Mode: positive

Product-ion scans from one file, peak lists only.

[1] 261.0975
55.018/113; 73.047/419; 74.047/109; 75.026/298; 127.039/184; 143.052/228; 147.066/117; 171.047/4922; 172.049/410; 173.044/308; 245.066/10000; 246.068/1637; 247.064/597; 261.097/5161

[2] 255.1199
73.047/304; 103.057/216; 163.054/145; 165.070/10000; 166.075/1173; 179.086/176; 193.101/941; 194.106/183; 195.117/140; 239.089/5137; 240.092/999; 241.089/211; 253.104/345; 255.120/5181

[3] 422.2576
73.047/3130; 75.026/675; 103.057/385; 117.073/716; 157.104/794; 247.154/330; 277.153/616; 332.207/2289; 333.209/359; 406.226/10000; 407.228/2720; 408.226/930; 420.242/329; 422.258/5249

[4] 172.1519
55.054/250; 57.070/704; 100.112/332; 102.092/306; 128.032/251; 130.105/8896; 131.107/719; 132.102/217; 144.120/205; 147.066/689; 158.136/10000; 159.138/1057; 160.133/266; 172.152/2296

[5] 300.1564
69.045/630; 73.047/2155; 114.074/624; 141.084/610; 147.066/602; 182.111/2488; 188.093/928; 216.088/5840; 218.103/1617; 232.119/10000; 233.120/682; 256.130/547; 284.125/1682; 300.156/3735

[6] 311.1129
73.047/1689; 105.034/361; 133.065/224; 147.066/1819; 148.067/211; 149.063/111; 221.063/10000; 222.066/963; 223.062/190; 267.123/252; 295.082/4124; 296.084/543; 297.081/167; 311.113/228

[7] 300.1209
69.045/2793; 70.029/946; 97.076/884; 110.071/1753; 114.074/10000; 141.084/5957; 144.048/1390; 172.061/1265; 189.094/1553; 217.089/3210; 233.120/6919; 234.117/8984; 235.118/1034; 285.127/6548

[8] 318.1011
92.050/86; 93.058/92; 138.001/142; 147.065/204; 150.037/103; 150.073/138; 165.096/217; 193.128/381; 205.128/219; 228.050/197; 302.070/3540; 303.071/701; 304.067/315; 318.101/10000

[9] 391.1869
73.047/1970; 172.079/461; 186.058/550; 202.105/10000; 203.107/1334; 246.097/395; 273.142/2046; 274.144/432; 301.137/4321; 302.139/768; 331.141/410; 375.156/2426; 376.158/501; 391.187/8989

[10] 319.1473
60.045/316; 130.065/4429; 131.069/377; 158.096/380; 159.092/746; 187.087/298; 201.102/10000; 229.097/6621; 229.132/803; 230.100/680; 259.102/790; 260.109/330; 303.116/1252; 319.147/3193

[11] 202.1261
58.065/2483; 70.065/929; 72.045/9287; 73.047/970; 75.026/770; 117.037/10000; 118.038/604; 119.089/788; 133.068/754; 146.063/1367; 161.099/1533; 162.095/5181; 163.096/479; 202.126/541

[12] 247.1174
73.047/3091; 75.026/508; 75.044/521; 85.029/976; 129.073/1178; 147.066/2006; 148.067/238; 156.061/244; 157.068/10000; 158.070/918; 159.065/399; 231.087/2454; 232.088/406; 247.117/626

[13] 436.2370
73.047/2798; 75.026/535; 103.057/729; 117.073/1566; 157.104/1154; 159.120/423; 247.154/551; 291.132/779; 346.187/2832; 347.188/574; 420.206/10000; 421.207/2871; 422.205/995; 436.237/6968

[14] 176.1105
55.054/591; 57.070/1644; 58.065/9531; 59.069/299; 71.086/545; 80.050/291; 83.086/464; 102.092/1790; 128.032/814; 130.105/479; 160.079/5220; 161.081/443; 174.095/2915; 176.110/10000

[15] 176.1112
58.066/10000; 59.069/543; 130.069/129; 160.079/6357; 161.081/674; 162.077/189; 174.095/4148; 176.111/9292

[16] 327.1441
73.047/1091; 75.026/344; 161.063/3386; 165.055/2703; 193.086/322; 237.094/10000; 238.097/1410; 265.126/581; 267.123/1249; 277.126/362; 283.118/500; 311.113/4272; 312.115/889; 313.112/284

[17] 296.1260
73.047/1602; 147.066/614; 179.089/3196; 180.066/235; 180.091/338; 207.084/10000; 207.118/953; 208.086/1098; 235.115/449; 247.115/388; 253.108/1019; 281.103/3159; 282.105/560; 296.126/426

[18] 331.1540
73.047/10000; 74.048/501; 75.044/267; 315.124/8022; 316.126/2003; 317.123/525; 331.154/2489

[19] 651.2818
73.047/5977; 267.123/5088; 268.125/947; 283.118/10000; 284.120/1683; 285.117/523; 311.149/568; 355.158/3030; 356.159/808; 368.165/1415; 635.253/3745; 636.255/1959; 637.253/873; 651.282/1964

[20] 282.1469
73.047/1050; 121.065/880; 179.089/1584; 180.091/187; 193.105/10000; 194.107/1340; 195.103/330; 221.136/1691; 222.139/258; 233.136/445; 267.124/6182; 268.126/1165; 269.123/314; 282.147/1074

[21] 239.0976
73.047/724; 75.026/109; 150.055/10000; 151.059/747; 178.087/409; 196.116/777; 224.074/1787; 224.147/220; 225.076/231; 239.098/838

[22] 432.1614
73.047/2537; 147.084/684; 218.103/10000; 219.104/1450; 220.101/446; 314.116/640; 342.111/655; 388.135/951; 390.132/384; 416.130/6016; 417.132/1714; 418.128/2345; 419.129/429; 432.161/5786

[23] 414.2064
73.047/1216; 75.026/242; 153.085/240; 226.132/293; 260.114/462; 296.161/500; 324.156/3289; 325.158/701; 398.175/10000; 399.177/2474; 400.174/1000; 401.174/161; 412.191/300; 414.206/8330

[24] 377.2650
59.031/277; 73.047/1211; 86.042/166; 172.097/204; 174.113/10000; 175.114/1433; 176.111/523; 200.129/531; 214.144/591; 238.096/142; 361.234/3301; 362.236/1079; 363.233/344; 377.265/139

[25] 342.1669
73.047/731; 75.026/109; 152.082/143; 153.085/245; 154.092/161; 180.077/97; 224.122/420; 252.117/246; 270.127/289; 324.156/458; 326.136/2205; 327.137/435; 328.134/136; 342.167/10000

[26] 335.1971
73.047/1643; 102.074/4202; 130.105/436; 232.116/495; 233.123/5825; 234.126/950; 246.131/3599; 247.133/633; 274.162/881; 319.166/10000; 320.168/2313; 321.165/643; 333.182/493; 335.197/1722

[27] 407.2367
59.031/127; 73.047/883; 86.042/133; 174.113/10000; 175.114/1433; 176.111/567; 246.131/1449; 247.134/229; 274.162/472; 391.206/4504; 392.207/1368; 393.205/479; 407.237/465

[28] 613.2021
57.034/681; 57.070/551; 73.047/1522; 75.026/653; 116.029/238; 117.037/220; 169.068/10000; 170.070/967; 171.066/311; 185.074/270; 299.071/488; 315.103/636; 411.124/258; 613.202/863

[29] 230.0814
73.047/2245; 77.022/326; 83.086/205; 103.058/4805; 104.059/288; 117.073/994; 128.032/447; 131.089/328; 140.032/10000; 141.035/372; 147.066/363; 154.048/451; 184.040/707; 214.051/720

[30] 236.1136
73.047/2146; 86.006/643; 89.042/1515; 116.053/959; 133.050/1420; 146.064/5293; 147.066/5234; 148.066/1235; 163.061/2010; 164.074/833; 220.082/10000; 221.083/1364; 222.080/590; 236.114/7246

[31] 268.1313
73.047/154; 181.068/314; 253.108/10000; 255.106/573; 268.131/1284

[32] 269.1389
73.047/627; 75.026/98; 119.042/185; 181.068/156; 253.108/7651; 254.110/1123; 255.107/341; 267.124/236; 269.139/10000

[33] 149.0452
58.995/524; 73.047/2732; 75.026/1396; 85.010/438; 91.058/381; 101.041/602; 116.053/512; 116.983/10000; 117.986/560; 118.978/1014; 133.014/2120; 139.054/452; 147.029/426; 149.045/2446

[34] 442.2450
59.031/132; 73.047/1249; 86.042/151; 174.113/10000; 175.115/1427; 176.111/576; 281.139/208; 309.170/196; 426.214/4204; 427.216/1508; 428.213/671; 429.213/157; 442.245/444

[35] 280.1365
73.047/450; 120.081/3721; 121.084/273; 148.112/437; 162.091/10000; 163.095/765; 190.086/4238; 190.122/903; 191.090/406; 205.068/288; 220.091/341; 238.126/600; 264.105/1682; 280.137/3723

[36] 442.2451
59.031/142; 73.047/1427; 86.042/159; 174.113/10000; 175.115/1494; 176.111/589; 281.139/198; 309.170/202; 426.214/4321; 427.215/1533; 428.213/636; 429.214/138; 442.245/482

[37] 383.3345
55.054/638; 71.086/779; 73.047/4038; 75.026/2106; 83.086/441; 85.101/497; 97.101/492; 117.037/5815; 129.037/1550; 145.068/779; 293.284/545; 295.300/598; 369.319/2179; 383.335/10000

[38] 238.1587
73.047/1703; 120.114/10000; 121.115/739; 147.083/3069; 148.109/5234; 150.088/442; 176.140/935; 191.091/650; 194.133/8340; 195.134/846; 222.127/5977; 223.128/1013; 224.125/489; 238.159/6030

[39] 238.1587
73.047/742; 120.114/10000; 121.116/815; 147.065/453; 147.083/1747; 148.109/1277; 176.140/677; 191.091/432; 194.133/3926; 195.134/770; 196.130/389; 222.127/5518; 223.129/925; 238.159/5142

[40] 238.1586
76.069/468; 103.021/399; 132.077/540; 147.083/3210; 148.109/10000; 149.110/628; 150.106/498; 159.083/411; 188.140/395; 194.133/9736; 195.134/955; 222.127/5054; 223.129/331; 238.159/627

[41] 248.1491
57.033/705; 57.070/706; 73.047/1206; 86.042/349; 86.060/638; 102.073/10000; 103.074/599; 131.052/857; 176.092/3550; 177.093/446; 219.122/1646; 232.118/2006; 233.119/327; 248.149/1652

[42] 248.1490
57.033/713; 57.070/644; 73.047/1193; 86.042/568; 102.073/10000; 103.074/586; 104.070/321; 131.052/873; 176.092/3518; 177.093/433; 219.122/1654; 232.118/1997; 233.119/314; 248.149/1624

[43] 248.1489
59.031/297; 59.049/317; 73.047/3940; 86.042/1818; 102.073/10000; 103.074/373; 131.052/336; 176.092/3503; 177.093/405; 218.115/902; 219.122/1625; 232.118/2004; 233.119/290; 248.149/2002

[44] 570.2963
73.047/6035; 103.057/1060; 133.068/2200; 147.066/1720; 160.079/10000; 189.076/1893; 191.092/1412; 205.108/3687; 217.108/8267; 218.109/1307; 235.118/1204; 300.145/1573; 307.157/2522; 319.158/1719

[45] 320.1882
74.047/259; 103.074/552; 104.070/172; 175.114/2754; 177.111/305; 219.123/1315; 220.124/203; 248.131/1934; 249.132/1350; 250.129/657; 304.157/10000; 305.159/4346; 306.156/1759; 320.188/143

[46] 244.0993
73.047/297; 84.044/3533; 126.055/1796; 154.024/706; 154.049/1166; 199.102/242; 202.089/10000; 203.091/1039; 204.087/250; 228.068/1779; 229.070/211; 230.120/1098; 242.120/435; 244.099/2041

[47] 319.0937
51.023/66; 73.047/367; 77.038/101; 91.054/91; 133.013/99; 134.992/59; 211.000/238; 227.031/418; 274.132/74; 287.031/200; 303.063/5049; 304.064/739; 305.061/285; 319.094/10000

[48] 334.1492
60.044/345; 73.047/1049; 75.026/880; 84.044/3333; 126.055/1837; 154.049/1104; 156.083/985; 202.089/10000; 203.091/911; 216.104/1974; 228.068/441; 244.099/5308; 318.118/3047; 334.149/2115

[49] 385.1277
73.047/355; 369.096/8818; 370.100/3123; 371.099/544; 385.128/10000

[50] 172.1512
55.054/270; 57.070/865; 58.065/190; 100.112/362; 102.091/3318; 128.031/351; 130.104/9126; 131.106/743; 132.101/253; 144.120/183; 158.136/10000; 159.138/1015; 160.133/285; 172.151/2289

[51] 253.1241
73.047/192; 107.049/1238; 131.051/171; 179.088/10000; 180.090/1160; 181.086/279; 207.119/1098; 208.122/173; 219.119/326; 221.098/1946; 222.101/295; 237.094/1610; 238.096/240; 253.124/661

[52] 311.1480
73.047/598; 75.026/277; 179.088/10000; 180.091/869; 192.096/479; 207.119/1186; 208.122/156; 219.119/363; 221.099/1638; 222.101/185; 261.130/172; 295.117/2542; 296.119/290; 311.148/1466

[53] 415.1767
73.047/2372; 219.086/465; 253.088/709; 281.119/1085; 297.133/4092; 298.135/815; 325.128/9492; 326.130/1963; 327.127/477; 353.159/734; 371.151/825; 399.146/10000; 400.148/2632; 401.146/959

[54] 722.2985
59.031/482; 73.047/10000; 75.026/1659; 129.037/752; 147.066/1547; 157.068/555; 160.079/922; 217.108/625; 228.104/687; 259.118/528; 299.072/1945; 315.103/2357; 316.104/529; 387.142/504

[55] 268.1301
73.047/2075; 75.026/279; 103.057/3267; 107.049/3884; 135.080/457; 179.088/10000; 180.091/1277; 181.086/332; 207.120/788; 219.119/318; 253.107/5869; 254.109/1100; 255.105/332; 268.130/654

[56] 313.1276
73.047/3274; 126.013/189; 181.068/981; 209.099/688; 223.078/2849; 224.081/362; 269.138/1298; 270.140/245; 297.097/10000; 297.169/458; 298.098/1958; 299.096/578; 309.169/416; 313.128/5879

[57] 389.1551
70.029/10000; 71.032/339; 73.047/734; 75.026/415; 257.095/5742; 258.097/725; 271.110/6001; 272.112/804; 299.105/970; 345.128/273; 373.124/2805; 374.125/601; 375.123/220; 389.155/548

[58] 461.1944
73.047/1451; 75.026/262; 100.057/323; 115.081/277; 129.036/328; 142.068/540; 343.148/434; 373.123/200; 417.168/917; 418.170/220; 445.163/5552; 446.164/1425; 447.162/580; 461.194/10000

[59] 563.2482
73.047/3252; 177.073/172; 179.088/1356; 192.096/596; 207.119/241; 342.149/1650; 343.152/572; 369.136/1154; 370.137/291; 547.217/10000; 548.219/4263; 549.217/1638; 550.218/396; 563.248/7974

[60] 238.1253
73.047/435; 75.026/135; 91.054/107; 120.081/10000; 121.084/861; 146.063/1176; 147.064/102; 148.112/1637; 149.115/154; 160.112/260; 222.094/1020; 223.096/136; 238.125/2847

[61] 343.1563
73.047/2065; 75.026/128; 133.013/172; 147.065/240; 327.126/10000; 328.127/2390; 329.124/749; 343.156/8403

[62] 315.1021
73.047/5054; 74.048/265; 100.058/10000; 101.059/421; 102.054/363; 114.073/1019; 115.080/410; 116.089/4712; 118.086/303; 144.120/444; 156.120/398; 299.071/2415; 300.072/333; 315.102/1710

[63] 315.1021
59.031/253; 73.047/2314; 100.058/1200; 114.073/601; 116.089/1123; 172.097/473; 174.112/364; 188.128/10000; 189.130/1512; 190.126/497; 299.071/3228; 300.072/587; 301.069/263; 315.102/3176

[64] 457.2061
73.047/4841; 147.065/1050; 205.107/721; 207.083/848; 281.102/3660; 282.104/519; 353.141/478; 355.157/4690; 356.158/1256; 369.172/4553; 370.174/1065; 443.191/10000; 444.193/3167; 445.190/1243

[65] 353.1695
73.047/523; 136.075/310; 146.063/762; 160.078/255; 174.094/762; 192.084/4341; 193.086/525; 208.115/10000; 209.117/1372; 218.101/343; 236.146/463; 320.112/329; 336.143/283; 337.140/302

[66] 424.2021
191.092/2727; 192.084/1580; 193.087/394; 218.102/10000; 219.103/1539; 220.099/595; 264.123/1438; 280.154/5332; 281.156/1081; 282.153/338; 336.143/392; 409.178/1636; 410.180/494; 424.202/562

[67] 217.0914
73.047/2164; 75.024/598; 89.038/283; 101.035/428; 115.054/196; 116.049/225; 128.049/278; 172.021/826; 186.037/359; 190.081/254; 202.068/3787; 203.070/466; 204.066/485; 217.091/10000

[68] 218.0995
73.047/257; 202.068/540; 218.099/10000

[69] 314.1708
73.047/696; 95.060/203; 96.068/1406; 97.076/2279; 125.107/259; 168.107/784; 202.071/173; 218.102/1533; 219.104/226; 270.145/1021; 271.146/170; 298.139/1765; 299.141/333; 314.171/10000

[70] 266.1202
73.047/629; 91.054/1004; 118.041/352; 119.085/254; 120.081/1349; 148.078/10000; 149.080/667; 176.070/7451; 177.074/662; 221.122/387; 248.109/443; 250.089/1952; 251.091/273; 266.120/5903

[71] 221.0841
73.047/7383; 74.047/336; 75.026/148; 133.013/232; 147.065/157; 174.045/139; 175.041/593; 188.097/1065; 189.093/5107; 190.094/703; 191.037/105; 191.090/309; 207.032/312; 221.084/10000

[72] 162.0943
73.047/864; 75.026/1804; 103.057/2499; 104.059/146; 116.052/927; 118.032/5220; 119.033/288; 119.088/432; 120.029/137; 146.063/10000; 147.065/826; 148.060/244; 162.094/3247

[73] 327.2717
69.070/944; 73.047/2435; 75.026/1349; 81.070/1029; 83.086/1166; 95.086/958; 97.101/1295; 117.037/1521; 217.195/1027; 235.206/2086; 237.222/2993; 311.240/4480; 325.256/2651; 327.272/10000

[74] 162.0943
58.065/2389; 70.065/954; 72.044/9375; 73.047/1499; 75.026/1063; 102.073/331; 117.037/10000; 118.037/603; 119.034/349; 119.089/704; 133.068/752; 146.063/1312; 160.079/364; 162.094/4995

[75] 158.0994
70.065/150; 73.047/204; 86.060/635; 142.068/10000; 143.070/806; 144.065/267; 145.104/131; 156.084/136; 158.099/5073

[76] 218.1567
56.062/246; 57.070/934; 72.044/2515; 73.047/1061; 128.107/1350; 144.120/308; 146.063/507; 168.026/304; 188.110/1178; 202.126/10000; 203.128/1027; 204.123/271; 216.141/460; 218.157/5469

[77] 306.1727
73.047/958; 102.073/1907; 147.065/404; 174.113/10000; 175.114/1610; 176.110/620; 205.107/2076; 206.109/247; 248.131/2512; 249.133/278; 290.142/4890; 291.143/867; 292.140/329; 306.173/207

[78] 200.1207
73.047/1698; 86.060/10000; 99.037/788; 114.091/1794; 115.068/3945; 117.072/405; 126.091/927; 128.081/1055; 142.068/3286; 143.100/564; 158.099/2325; 183.094/2566; 184.090/3337; 200.121/1108

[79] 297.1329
73.047/1431; 75.026/238; 107.049/111; 179.088/10000; 180.091/1084; 181.087/168; 207.120/1340; 208.122/180; 219.120/695; 252.135/175; 281.102/2788; 282.104/374; 283.101/114; 297.133/1931

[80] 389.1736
73.047/1833; 75.026/214; 100.021/174; 147.065/296; 156.084/655; 230.102/570; 257.113/327; 299.123/1364; 300.125/250; 373.142/9214; 374.144/2352; 375.141/928; 376.142/165; 389.174/10000

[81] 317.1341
73.047/1168; 75.026/929; 84.044/10000; 85.048/445; 112.076/243; 117.036/359; 158.062/264; 226.076/260; 227.084/3730; 228.085/400; 301.103/5244; 302.104/932; 303.101/344; 317.134/7646

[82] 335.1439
73.047/1401; 75.026/1191; 84.044/3860; 155.045/2002; 156.083/10000; 174.094/2118; 202.089/4707; 217.100/1168; 245.094/2273; 290.123/1659; 292.138/1011; 318.117/1107; 319.113/3489; 335.144/1062

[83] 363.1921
73.047/264; 144.081/10000; 145.085/1089; 172.112/695; 184.112/106; 218.103/378; 245.147/148; 274.126/231; 319.166/327; 347.161/973; 348.163/233; 363.192/924

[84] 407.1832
73.047/2559; 75.026/1445; 84.044/1887; 116.052/1873; 174.094/3315; 202.089/3237; 274.128/773; 276.107/901; 292.139/10000; 293.140/1738; 294.137/581; 301.103/3738; 302.104/673; 391.152/2147

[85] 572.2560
73.047/1096; 208.064/603; 224.096/4507; 225.097/503; 230.115/483; 252.090/594; 252.127/1376; 259.117/733; 338.145/545; 556.225/10000; 557.227/3359; 558.224/1448; 559.225/373; 572.256/8296

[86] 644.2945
73.047/5601; 75.026/355; 103.057/416; 129.073/463; 147.065/784; 259.117/309; 280.104/463; 296.135/1094; 324.130/608; 628.264/10000; 629.266/3750; 630.263/1422; 631.263/625; 644.294/4519

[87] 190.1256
72.044/245; 73.047/610; 100.076/2241; 101.079/109; 130.105/289; 174.094/10000; 175.096/951; 176.092/247; 188.110/246; 190.126/4001

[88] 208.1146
73.047/311; 75.026/191; 104.049/296; 116.052/576; 118.065/10000; 119.068/842; 120.080/207; 136.075/1348; 146.096/1946; 147.099/199; 158.096/252; 192.083/4290; 193.086/494; 208.115/1702

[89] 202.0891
55.018/112; 84.044/6450; 85.048/246; 98.060/91; 112.075/251; 124.075/164; 157.092/96; 158.063/367; 186.058/635; 202.089/10000

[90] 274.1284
73.047/1071; 75.026/189; 84.044/655; 147.065/302; 156.084/4438; 157.086/410; 158.081/174; 230.102/10000; 231.104/1669; 232.100/594; 258.097/4150; 259.099/707; 260.095/253; 274.128/5713

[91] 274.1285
73.047/1216; 75.026/173; 84.044/299; 147.065/276; 156.084/4617; 157.086/420; 202.089/200; 230.102/10000; 231.104/1597; 232.100/601; 258.097/4167; 259.099/633; 260.095/255; 274.129/5654
